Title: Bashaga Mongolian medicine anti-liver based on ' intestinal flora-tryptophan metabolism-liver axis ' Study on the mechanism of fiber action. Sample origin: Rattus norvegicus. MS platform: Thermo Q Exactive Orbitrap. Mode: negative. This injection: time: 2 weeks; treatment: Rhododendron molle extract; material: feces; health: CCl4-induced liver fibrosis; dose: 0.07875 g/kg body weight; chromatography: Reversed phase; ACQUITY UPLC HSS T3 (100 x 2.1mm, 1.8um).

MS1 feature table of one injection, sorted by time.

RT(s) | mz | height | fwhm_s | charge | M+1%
466 | 725.3959 | 1.9e5 | 9 | - | -
466 | 296.2309 | 1.5e5 | 11 | - | -
466 | 403.2850 | 9.1e4 | 15 | - | -
466 | 314.2336 | 8.0e4 | 9 | - | -
466 | 241.1805 | 6.6e4 | 20 | - | -
466 | 373.2380 | 6.3e4 | 15 | - | -
466 | 251.2015 | 4.4e4 | 13 | - | -
466 | 210.9492 | 4.2e4 | 52 | - | -
466 | 524.3673 | 3.6e4 | 52 | - | -
466 | 175.9585 | 3.4e4 | 59 | - | -
468 | 279.2328 | 5.3e5 | 9 | 1 | 21
468 | 447.3114 | 4.8e5 | 11 | 1 | 31
468 | 323.2226 | 3.9e5 | 9 | 1 | 19
468 | 299.2226 | 9.0e4 | 9 | - | -
468 | 414.1348 | 7.2e4 | 15 | - | -
468 | 569.4053 | 6.3e4 | 11 | - | -
468 | 471.0777 | 6.1e4 | 11 | - | -
468 | 191.1069 | 4.9e4 | 102 | - | -
468 | 476.3097 | 4.4e4 | 24 | - | -
468 | 549.3794 | 4.3e4 | 52 | - | -
468 | 537.3434 | 3.8e4 | 41 | - | -
468 | 178.9481 | 3.8e4 | 15 | - | -
468 | 454.3253 | 3.7e4 | 26 | - | -
468 | 763.5365 | 3.5e4 | 44 | - | -
468 | 145.9406 | 3.0e4 | 22 | - | -
470 | 270.2074 | 4.3e5 | 9 | 1 | 26
470 | 339.2147 | 2.6e5 | 9 | 1 | 23
470 | 499.2736 | 2.2e5 | 17 | 1 | 23
470 | 432.0691 | 2.1e5 | 17 | 1 | 20
470 | 102.9474 | 2.0e5 | 78 | - | -
470 | 354.1503 | 1.7e5 | 9 | - | -
470 | 390.1271 | 1.5e5 | 9 | - | -
470 | 401.1852 | 1.3e5 | 9 | - | -
470 | 406.1212 | 1.3e5 | 9 | - | -
470 | 351.2540 | 1.2e5 | 15 | - | -
470 | 163.9278 | 1.1e5 | 80 | - | -
470 | 580.3275 | 1.1e5 | 20 | - | -
470 | 439.1398 | 1.0e5 | 9 | - | -
470 | 423.1115 | 1.0e5 | 15 | - | -
470 | 336.8586 | 9.7e4 | 70 | - | -
470 | 517.0824 | 8.8e4 | 11 | - | -
470 | 298.2386 | 8.4e4 | 9 | - | -
470 | 416.1503 | 7.2e4 | 17 | - | -
470 | 123.9007 | 6.7e4 | 61 | - | -
470 | 456.1303 | 6.0e4 | 15 | - | -
470 | 412.1548 | 5.1e4 | 13 | - | -
470 | 459.3481 | 4.5e4 | 15 | - | -
470 | 419.1581 | 3.5e4 | 13 | - | -
470 | 490.3617 | 3.4e4 | 13 | - | -
470 | 181.9166 | 3.3e4 | 33 | - | -
470 | 322.2137 | 3.3e4 | 24 | - | -
470 | 401.0878 | 3.1e4 | 33 | - | -
470 | 129.0545 | 2.9e4 | 33 | - | -
472 | 557.3203 | 4.8e5 | 9 | - | -
472 | 480.3091 | 2.4e5 | 9 | 1 | 28
472 | 608.3174 | 2.4e5 | 9 | - | -
472 | 530.3017 | 2.0e5 | 9 | - | -
472 | 469.2963 | 1.7e5 | 15 | - | -
472 | 158.9775 | 1.2e5 | 57 | - | -
472 | 612.2599 | 9.6e4 | 9 | - | -
472 | 209.0449 | 9.3e4 | 111 | - | -
472 | 505.3170 | 6.9e4 | 15 | - | -
472 | 476.3461 | 5.2e4 | 11 | - | -
472 | 324.8462 | 3.9e4 | 22 | - | -
472 | 172.8669 | 3.8e4 | 44 | - | -
472 | 605.4415 | 3.8e4 | 26 | - | -
472 | 125.8978 | 2.6e4 | 24 | - | -
475 | 462.3221 | 4.4e5 | 9 | - | -
475 | 315.2541 | 1.5e5 | 13 | - | -
475 | 291.1966 | 1.3e5 | 7 | - | -
475 | 623.3233 | 1.2e5 | 9 | - | -
475 | 499.3093 | 1.1e5 | 22 | 1 | 27
475 | 439.2852 | 9.7e4 | 7 | - | -
475 | 539.3375 | 8.5e4 | 15 | - | -
475 | 436.0657 | 8.4e4 | 20 | - | -
475 | 242.9432 | 6.2e4 | 65 | - | -
475 | 182.9184 | 5.3e4 | 37 | - | -
475 | 211.9460 | 5.0e4 | 41 | - | -
477 | 471.3113 | 5.3e5 | 11 | 1 | 36
477 | 950.5810 | 3.9e5 | 22 | 1 | 62
477 | 453.3011 | 3.2e5 | 9 | 1 | 25
477 | 418.2961 | 2.1e5 | 9 | - | -
477 | 257.8190 | 2.1e5 | 67 | - | -
477 | 207.8361 | 1.7e5 | 80 | - | -
477 | 384.3120 | 1.6e5 | 13 | - | -
477 | 221.8419 | 1.5e5 | 52 | - | -
477 | 127.8690 | 1.1e5 | 48 | - | -
477 | 247.8922 | 7.6e4 | 44 | - | -
477 | 257.2122 | 5.7e4 | 26 | - | -
477 | 161.8488 | 5.2e4 | 37 | - | -
477 | 232.8583 | 5.2e4 | 46 | - | -
477 | 445.2958 | 3.7e4 | 37 | - | -
477 | 508.3553 | 3.6e4 | 28 | - | -
479 | 523.3116 | 3.8e5 | 9 | 1 | 28
479 | 507.3323 | 2.4e5 | 17 | 1 | 35
479 | 219.8448 | 2.1e5 | 54 | - | -
479 | 125.8719 | 1.5e5 | 46 | - | -
479 | 659.5095 | 1.4e5 | 11 | 1 | 40
479 | 215.8680 | 1.4e5 | 24 | - | -
479 | 217.8650 | 8.5e4 | 24 | - | -
